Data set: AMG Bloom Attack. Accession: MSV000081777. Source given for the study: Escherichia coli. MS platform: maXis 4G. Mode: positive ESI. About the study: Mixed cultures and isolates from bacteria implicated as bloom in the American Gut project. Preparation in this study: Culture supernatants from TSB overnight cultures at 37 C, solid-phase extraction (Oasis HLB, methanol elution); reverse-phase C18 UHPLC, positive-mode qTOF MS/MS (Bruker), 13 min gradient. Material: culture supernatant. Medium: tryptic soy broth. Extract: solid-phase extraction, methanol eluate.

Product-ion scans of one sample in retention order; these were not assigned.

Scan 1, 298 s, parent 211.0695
  211.070|100%
  204.864|5%
  199.007|4%
  189.018|7%
  183.079|12%
  183.049|7%
  181.926|6%
  169.034|6%
  167.100|5%
  156.923|6%
  156.027|5%
  155.101|15%
  154.022|9%
  153.010|10%
  147.937|6%
  138.081|13%
  132.937|6%
  127.041|5%
  114.049|25%
  112.032|4%
  102.911|6%
  98.025|7%
  86.066|21%

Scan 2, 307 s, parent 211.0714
  211.072|100%
  205.861|7%
  187.933|7%
  184.118|7%
  155.100|4%
  154.019|7%
  153.999|7%
  144.910|4%
  141.039|5%
  138.081|8%
  114.055|6%
  98.029|11%
  86.066|10%
  82.918|6%

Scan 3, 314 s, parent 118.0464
  118.046|100%
  93.979|10%
  92.919|8%

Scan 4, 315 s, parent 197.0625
  197.061|100%
  194.016|9%
  190.896|5%
  174.914|13%
  172.915|7%
  169.065|9%
  154.020|6%
  153.068|7%
  151.034|5%
  134.997|7%
  132.898|9%
  131.907|8%
  98.961|12%
  74.908|9%

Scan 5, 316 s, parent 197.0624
  197.062|100%
  191.898|2%
  187.871|2%
  178.940|2%
  174.941|2%
  174.921|3%
  174.841|2%
  171.085|3%
  170.037|2%
  169.077|12%
  169.043|2%
  155.922|2%
  155.030|1%
  154.023|3%
  152.977|2%
  152.056|2%
  150.939|1%
  144.973|2%
  141.089|5%
  140.903|2%
  139.024|2%
  137.880|2%
  137.048|1%
  133.935|1%
  133.909|1%
  127.042|2%
  124.072|7%
  117.895|4%
  116.887|2%
  113.928|2%
  102.932|1%
  100.042|3%
  99.025|1%
  98.023|6%
  97.917|2%
  74.903|3%

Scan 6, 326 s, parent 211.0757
  211.075|100%
  205.071|3%
  201.016|3%
  194.052|5%
  187.885|2%
  186.883|5%
  183.086|12%
  180.861|3%
  155.103|4%
  153.981|3%
  150.989|4%
  150.021|3%
  145.955|4%
  137.048|4%
  135.965|4%
  127.089|4%
  114.057|2%
  98.024|4%
  86.069|14%
  86.031|4%

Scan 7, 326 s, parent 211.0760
  211.076|100%
  193.013|4%
  186.112|5%
  183.089|8%
  177.926|4%
  168.028|3%
  153.967|5%
  127.046|4%
  122.866|4%
  115.044|4%
  111.995|7%
  98.029|5%
  86.069|20%

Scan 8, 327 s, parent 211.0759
  211.078|100%
  209.014|2%
  195.078|4%
  183.091|6%
  172.859|2%
  155.981|5%
  154.024|10%
  153.011|6%
  138.081|4%
  114.048|2%
  98.026|4%
  86.069|19%

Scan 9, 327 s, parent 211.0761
  211.075|100%
  194.915|3%
  183.085|5%
  170.929|4%
  167.101|4%
  166.069|4%
  156.846|3%
  150.987|4%
  127.955|5%
  127.006|2%
  126.025|5%
  125.947|5%
  114.054|5%
  111.994|6%
  98.028|11%
  86.067|12%

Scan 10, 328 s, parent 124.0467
  124.047|100%
  115.929|8%
  106.041|6%
  104.987|4%
  83.034|12%

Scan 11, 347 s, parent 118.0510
  118.051|100%
  104.906|3%
  94.916|11%
  78.955|4%
  76.910|3%

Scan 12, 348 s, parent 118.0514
  118.051|100%
  96.924|4%
  94.916|6%
  76.909|3%

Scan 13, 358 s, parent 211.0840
  211.082|100%
  187.012|5%
  185.937|6%
  183.094|10%
  154.030|4%
  153.989|7%
  153.868|9%
  138.984|10%
  129.009|5%
  127.047|8%
  105.010|6%
  86.071|13%

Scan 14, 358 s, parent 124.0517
  124.052|100%
  106.043|19%
  79.028|12%

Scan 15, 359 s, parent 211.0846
  211.085|100%
  194.062|12%
  183.101|9%
  176.852|5%
  168.882|8%
  166.021|13%
  155.108|18%
  154.029|11%
  127.041|6%
  114.057|11%
  86.073|30%
  84.938|8%

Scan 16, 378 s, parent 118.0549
  118.055|100%
  112.921|7%
  96.983|10%
  94.920|27%
  93.934|11%
  92.926|6%
  76.913|9%

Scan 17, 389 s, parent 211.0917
  211.091|100%
  195.072|4%
  184.104|9%
  183.119|6%
  183.097|5%
  154.035|13%
  153.989|7%
  151.896|6%
  142.031|5%
  139.090|8%
  127.045|6%
  99.035|5%
  98.036|5%
  87.076|9%
  86.072|19%

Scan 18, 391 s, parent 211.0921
  211.092|100%
  183.099|10%
  168.092|7%
  154.039|9%
  150.030|5%
  130.899|7%
  122.040|10%
  114.062|9%
  87.074|11%
  86.077|12%
  86.062|7%

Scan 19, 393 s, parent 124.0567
  124.057|100%
  106.046|23%
  105.045|13%
  105.018|9%
  84.932|9%

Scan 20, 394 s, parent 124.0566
  124.056|100%
  116.913|7%
  106.048|20%
  77.017|6%

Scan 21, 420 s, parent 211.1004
  211.100|100%
  193.040|5%
  184.111|7%
  183.117|14%
  176.925|8%
  155.049|16%
  138.093|8%
  114.069|6%
  86.079|44%
  80.930|6%

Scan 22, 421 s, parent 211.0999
  211.101|100%
  184.114|10%
  183.107|9%
  168.043|6%
  167.117|6%
  166.090|8%
  155.112|7%
  154.040|13%
  143.945|11%
  123.050|6%
  98.023|8%
  86.078|22%
  85.022|6%

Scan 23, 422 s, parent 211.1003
  211.102|100%
  184.115|4%
  172.054|7%
  154.042|3%
  125.047|2%
  98.041|17%
  98.024|5%
  86.066|7%

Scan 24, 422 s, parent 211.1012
  211.102|100%
  187.885|9%
  185.108|11%
  138.065|11%
  122.050|7%
  114.126|6%
  114.105|4%
  114.016|5%
  86.076|9%

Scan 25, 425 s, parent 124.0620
  124.062|100%
  116.957|12%
  115.920|4%
  107.039|7%
  106.050|15%
  95.029|7%
  80.032|5%

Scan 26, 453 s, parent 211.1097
  211.110|100%
  194.049|5%
  192.069|5%
  183.122|6%
  169.962|5%
  165.092|5%
  155.053|6%
  154.047|26%
  125.092|5%
  125.069|5%
  98.045|14%
  86.082|7%

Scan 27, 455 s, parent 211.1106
  211.108|100%
  183.117|13%
  164.091|8%
  156.122|7%
  154.049|6%
  98.040|6%
  86.079|7%

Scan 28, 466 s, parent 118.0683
  118.067|100%
  104.924|5%
  100.085|4%
  99.086|5%
  96.998|8%
  95.937|7%
  94.931|13%
  76.923|4%

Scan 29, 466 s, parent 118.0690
  118.068|100%
  104.107|9%
  97.993|9%
  95.931|5%
  94.927|17%
  76.920|19%

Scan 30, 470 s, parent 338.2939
  338.294|100%
  321.271|36%
  304.264|4%
  303.259|5%
  296.860|6%
  282.953|4%
  282.236|6%
  268.229|6%
  254.211|8%
  226.184|8%
  220.189|4%
  219.191|4%
  218.835|5%
  205.162|5%
  184.144|7%
  177.134|5%
  170.136|6%
  156.120|5%
  149.113|4%
  139.093|6%
  139.068|4%
  137.110|5%
  135.062|5%
  129.095|6%
  128.089|7%
  125.105|6%
  123.100|7%
  114.079|9%
  111.098|14%
  111.066|5%
  100.061|4%
  97.051|7%
  95.071|11%
  86.043|4%
  83.074|12%
  81.057|13%

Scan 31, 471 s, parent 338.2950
  338.293|100%
  321.271|47%
  303.266|14%
  268.220|5%
  240.194|4%
  226.190|12%
  223.175|7%
  219.187|5%
  212.171|7%
  209.159|9%
  205.167|5%
  195.147|5%
  184.147|11%
  177.137|9%
  170.132|5%
  153.105|6%
  142.103|13%
  139.133|4%
  137.111|4%
  135.099|6%
  128.081|4%
  125.117|11%
  125.079|13%
  121.085|8%
  114.077|10%
  111.102|8%
  109.087|7%
  100.062|5%
  97.087|25%
  96.077|5%
  95.071|8%
  86.049|8%
  85.089|5%
  83.074|25%
  81.058|6%
  79.041|6%

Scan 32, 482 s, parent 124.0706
  124.070|100%
  106.058|3%
  105.032|4%
  83.049|3%
  79.044|7%

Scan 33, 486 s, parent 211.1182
  211.118|100%
  206.919|6%
  183.132|9%
  169.078|8%
  167.036|11%
  123.078|6%
  114.076|14%
  98.044|5%
  86.082|23%

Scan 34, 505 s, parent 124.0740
  124.074|100%
  83.051|11%

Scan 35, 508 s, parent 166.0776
  148.068|8%
  139.075|28%
  125.051|16%
  124.075|100%
  120.069|91%
  103.045|16%
  103.030|16%
  83.052|17%

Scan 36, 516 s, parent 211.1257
  211.124|100%
  183.138|10%
  168.103|8%
  155.061|8%
  152.098|7%
  152.056|4%
  151.054|6%
  150.091|9%
  119.077|7%
  99.052|8%
  98.050|12%
  86.084|7%

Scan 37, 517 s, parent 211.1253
  211.124|100%
  183.133|10%
  168.059|5%
  154.063|11%
  139.096|5%
  114.081|7%
  98.050|5%

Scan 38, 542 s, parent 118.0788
  118.079|100%
  104.010|10%
  94.940|20%

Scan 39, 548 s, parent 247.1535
  230.882|4%
  199.966|7%
  148.082|13%
  135.065|8%
  126.982|4%
  125.080|21%
  124.080|100%
  80.944|4%
  76.931|6%

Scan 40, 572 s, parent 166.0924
  166.093|79%
  152.945|7%
  149.108|9%
  149.081|12%
  149.065|7%
  148.078|10%
  134.051|4%
  125.061|7%
  124.083|100%
  124.063|17%
  120.080|41%
  120.063|10%
  110.054|8%
  107.058|9%
  103.054|5%
  92.981|7%
